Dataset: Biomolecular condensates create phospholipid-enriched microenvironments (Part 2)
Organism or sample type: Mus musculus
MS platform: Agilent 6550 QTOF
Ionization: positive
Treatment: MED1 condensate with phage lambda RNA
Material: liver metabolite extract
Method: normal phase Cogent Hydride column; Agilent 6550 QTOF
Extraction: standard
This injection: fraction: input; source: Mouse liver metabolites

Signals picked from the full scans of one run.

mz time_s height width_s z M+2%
137.1 68 2.4e4 12 - -
385.3 68 1.8e4 7 - -
444.4 68 1.8e4 36 - -
362.3 68 1.5e4 14 - -
311.2 68 1.5e4 42 - -
440.4 68 1.3e4 25 - -
159.1 68 1.3e4 41 - -
342.2 68 1.3e4 42 - -
376.3 68 1.3e4 6 - -
481.5 68 1.1e4 10 - -
127.1 68 1.0e4 40 - -
249.2 68 9.8e3 12 - -
363.3 68 9.6e3 15 - -
465.4 68 9.5e3 7 - -
91.1 68 9.1e3 35 - -
319.2 68 8.9e3 13 - -
225.1 69 3.3e4 42 - -
167.1 69 3.3e4 38 - -
288.2 69 3.1e4 39 - -
244.2 69 3.0e4 40 - -
370.3 69 3.0e4 42 - -
169.1 69 2.8e4 41 - -
197.1 69 2.8e4 42 - -
399.3 69 2.5e4 12 - -
202.1 69 2.4e4 14 - -
430.4 69 2.1e4 43 - -
309.3 69 1.8e4 40 - -
309.2 69 1.7e4 42 - -
442.4 69 1.6e4 42 - -
218.1 69 1.5e4 43 - -
216.1 69 1.3e4 43 - -
383.0 69 1.3e4 13 - -
165.1 69 1.2e4 40 - -
330.2 69 1.2e4 40 - -
365.3 69 1.2e4 21 - -
347.3 69 1.1e4 19 - -
155.1 69 1.0e4 40 - -
418.3 69 1.0e4 35 - -
196.1 69 8.1e3 25 - -
356.3 70 3.6e4 42 - -
